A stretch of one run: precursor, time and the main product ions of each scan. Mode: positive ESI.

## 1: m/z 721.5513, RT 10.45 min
(226.9463 641)
(252.2769 491)
(252.8684 416)
(265.9648 433)
(295.0199 450)
(385.1855 391)
(388.8501 558)
(468.3842 408)
(509.5757 391)
(609.4257 550)
(685.4386 441)
(718.8199 974)
(719.5047 808)
(719.8110 999)

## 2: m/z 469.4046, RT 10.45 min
(140.1147 284)
(270.3253 284)
(333.9653 319)
(334.7987 291)
(336.9287 298)
(400.8123 375)
(433.2796 298)
(451.7961 389)
(466.3167 534)
(466.5316 999)
(466.8005 333)
(466.8306 319)
(467.5386 680)
(467.7968 347)

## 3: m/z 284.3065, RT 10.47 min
(129.0804 655)
(133.0837 688)
(184.1760 688)
(199.0496 835)
(202.9773 770)
(209.9662 688)
(214.0462 720)
(215.8962 999)
(218.0068 852)
(219.0276 803)
(243.1313 704)
(243.8825 770)
(245.0746 803)
(268.3102 655)

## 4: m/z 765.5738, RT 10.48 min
(158.9639 420)
(220.9493 284)
(226.9482 999)
(237.1115 261)
(276.9292 261)
(298.0359 278)
(497.3096 352)
(497.9756 250)
(498.3087 284)
(508.5486 261)
(522.5876 255)
(725.4486 341)
(763.2528 261)
(763.4973 409)

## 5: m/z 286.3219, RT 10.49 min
(153.0730 50)
(161.1295 61)
(180.9546 49)
(203.0766 49)
(216.8799 49)
(226.9534 56)
(229.0360 70)
(244.8878 50)
(245.8761 55)
(263.8854 50)
(269.2108 59)
(273.1436 61)
(284.2939 999)
(284.3380 90)

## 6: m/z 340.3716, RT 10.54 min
(174.1449 475)
(190.1879 561)
(190.9132 585)
(254.2884 451)
(255.2890 548)
(284.1224 463)
(328.0852 426)
(338.3389 999)

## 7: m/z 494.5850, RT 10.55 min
(221.9296 107)
(226.9516 283)
(242.2743 93)
(244.2249 95)
(270.2432 703)
(270.3222 89)
(271.2418 87)
(288.9195 95)
(320.8688 105)
(352.3345 91)
(453.7953 91)
(454.4399 117)
(492.4028 999)
(492.5522 146)

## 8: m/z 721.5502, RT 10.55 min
(142.9393 387)
(226.9503 999)
(277.1777 387)
(325.2256 435)
(372.1813 395)
(385.1663 387)
(443.3756 419)
(449.2830 379)
(503.8106 395)
(619.8021 379)
(657.3635 371)
(717.7902 475)
(718.8047 943)
(719.8209 774)

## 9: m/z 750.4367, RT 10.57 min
(200.9551 47)
(226.9547 76)
(578.5106 61)
(693.3527 66)
(694.3524 46)
(695.3428 63)
(696.3412 35)
(709.3801 999)
(710.3838 495)
(710.5189 33)
(711.3775 500)
(712.3851 255)
(713.3865 42)
(747.6198 39)

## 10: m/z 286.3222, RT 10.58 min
(163.1162 141)
(165.1610 128)
(192.1774 177)
(194.8963 158)
(204.8644 135)
(213.1794 174)
(246.0508 158)
(268.2983 135)
(284.2946 999)
(284.3297 154)

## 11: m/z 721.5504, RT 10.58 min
(156.0793 253)
(184.8871 210)
(197.1281 224)
(199.1002 224)
(224.1587 219)
(226.9517 370)
(277.1776 210)
(446.8732 210)
(556.5197 219)
(685.4271 497)
(702.9041 263)
(718.6783 268)
(718.8208 999)
(719.5836 224)

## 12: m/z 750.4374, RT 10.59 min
(158.9630 36)
(226.9523 53)
(631.4247 33)
(693.3481 45)
(695.3381 35)
(696.3457 35)
(709.3784 999)
(710.3811 567)
(711.3770 524)
(712.3792 251)
(713.3855 83)

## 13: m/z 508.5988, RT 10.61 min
(226.9504 572)
(254.2876 991)
(256.2624 999)
(282.3143 822)
(284.2941 781)
(306.8998 532)
(371.1624 564)
(388.8504 516)
(439.1429 693)
(441.2916 846)
(442.3006 548)
(505.3300 516)
(505.3662 781)
(506.5524 556)

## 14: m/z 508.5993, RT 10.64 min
(254.2791 271)
(256.2649 999)
(257.2602 267)
(258.2830 360)
(270.3159 275)
(282.3159 445)
(284.2922 340)
(426.8748 255)
(439.1504 227)
(441.2977 554)
(471.7938 214)
(492.5480 425)
(493.5481 239)
(505.3527 259)

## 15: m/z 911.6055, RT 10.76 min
(226.9510 734)
(283.2650 282)
(347.0927 282)
(480.7896 282)
(495.2919 474)
(508.3785 265)
(657.3411 999)
(658.3470 429)
(659.3597 339)
(695.5698 282)
(749.5101 288)
(749.5575 316)
(843.5637 327)
(909.6388 378)

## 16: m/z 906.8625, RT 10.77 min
(64.9098 192)
(158.9644 369)
(226.9535 999)
(227.9625 199)
(311.2610 467)
(362.9287 601)
(634.8815 203)
(657.3406 992)
(658.3455 239)
(702.8699 195)
(749.5205 286)
(770.8475 243)
(903.5814 214)
(904.5765 243)

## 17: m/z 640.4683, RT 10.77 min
(129.9845 387)
(133.0726 486)
(135.0497 423)
(200.9542 558)
(226.9509 999)
(255.2324 396)
(359.7633 450)
(430.9229 783)
(438.7831 396)
(506.1284 387)
(507.1448 414)
(572.0270 378)
(635.9406 423)
(637.3404 441)

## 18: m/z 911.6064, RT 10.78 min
(226.9498 730)
(311.2662 231)
(321.8644 156)
(362.9254 314)
(431.9296 176)
(495.2977 187)
(495.5605 254)
(565.4856 163)
(634.9347 166)
(657.3411 999)
(658.3496 397)
(749.5079 366)
(909.5685 156)
(909.6440 249)

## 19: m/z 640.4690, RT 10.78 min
(155.1062 505)
(208.0128 515)
(219.2046 462)
(226.9544 999)
(228.9573 505)
(243.1842 548)
(283.3180 494)
(441.2997 472)
(474.9546 462)
(504.8701 505)
(525.3692 494)
(571.4427 526)
(573.1118 515)
(576.5663 472)

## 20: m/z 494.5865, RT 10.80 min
(226.9515 999)
(242.2769 140)
(254.2852 275)
(271.3354 149)
(346.1397 240)
(362.9197 157)
(404.8028 175)
(453.7843 157)
(469.8199 172)
(473.2469 146)
(473.3425 163)
(491.2303 152)
(492.5473 364)
(492.8000 163)

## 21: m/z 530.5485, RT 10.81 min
(135.0054 287)
(158.9648 548)
(184.8871 287)
(219.1072 385)
(226.9514 999)
(245.1027 424)
(253.1075 261)
(266.2247 300)
(267.1900 339)
(321.8677 392)
(324.9493 261)
(398.3642 398)
(464.9794 326)
(528.5474 522)

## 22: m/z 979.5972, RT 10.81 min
(158.9642 113)
(226.9520 231)
(259.1351 109)
(345.1097 116)
(362.9290 434)
(403.1508 129)
(593.0639 111)
(657.3474 183)
(911.5588 999)
(912.5712 726)
(913.5685 384)
(914.5751 146)
(934.5307 126)
(958.7292 118)

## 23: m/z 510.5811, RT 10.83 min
(226.9515 41)
(254.2843 31)
(256.2637 39)
(257.2645 31)
(282.3180 53)
(284.2927 31)
(306.8934 46)
(308.8911 55)
(492.5472 67)
(508.5802 999)

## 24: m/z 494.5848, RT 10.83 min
(159.9771 350)
(167.1493 285)
(226.9487 999)
(245.8418 279)
(270.3158 487)
(294.8083 350)
(299.9996 292)
(318.0162 292)
(346.1348 461)
(455.3071 519)
(473.7582 324)
(491.3145 318)
(492.3031 292)
(492.4313 292)

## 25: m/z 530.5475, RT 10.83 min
(123.0432 243)
(158.9616 287)
(175.9566 270)
(226.9492 999)
(259.1160 270)
(362.9404 596)
(398.3734 276)
(474.3649 276)
(517.1428 254)
(527.2952 270)
(528.3591 364)
(528.4460 287)
(528.5494 364)
(528.5878 259)

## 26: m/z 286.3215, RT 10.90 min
(107.9635 403)
(156.1789 298)
(182.9010 322)
(202.9776 354)
(216.9199 548)
(220.8638 306)
(243.8831 459)
(245.8826 620)
(261.9054 491)
(268.3022 330)
(269.1686 330)
(283.8209 306)
(284.2958 999)
(284.3296 902)

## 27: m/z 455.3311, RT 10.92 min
(158.9770 640)
(175.0103 517)
(179.8696 494)
(184.8858 741)
(216.1657 517)
(216.9231 819)
(244.8695 471)
(273.8714 482)
(315.2049 505)
(320.8710 999)
(357.2985 471)
(383.1697 584)
(452.5164 494)
(453.2703 494)

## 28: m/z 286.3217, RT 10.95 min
(127.1501 295)
(137.9116 241)
(139.1109 301)
(217.0737 223)
(217.1969 253)
(217.8955 247)
(220.8639 289)
(243.8804 223)
(244.8788 235)
(266.2544 241)
(266.2869 211)
(275.0286 259)
(284.2932 999)
(284.3369 734)

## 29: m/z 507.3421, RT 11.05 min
(123.1189 280)
(254.2834 999)
(256.2653 560)
(256.3034 401)
(258.2862 290)
(270.3220 318)
(282.3154 369)
(284.2942 919)
(286.3139 290)
(371.1628 322)
(380.4178 383)
(492.5555 355)
(493.5558 355)
(505.3766 275)

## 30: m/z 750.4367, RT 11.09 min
(693.3465 31)
(709.3816 999)
(710.3853 388)
(711.3810 476)
(712.3842 164)
(713.3850 32)

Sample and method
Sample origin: Cyanobacteria
Instrument: maXis
Preparation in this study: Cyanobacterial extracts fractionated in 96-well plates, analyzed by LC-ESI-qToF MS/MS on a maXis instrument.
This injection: method: LC-ESI-qToF MS/MS, maXis
Title: Cyanobacteria
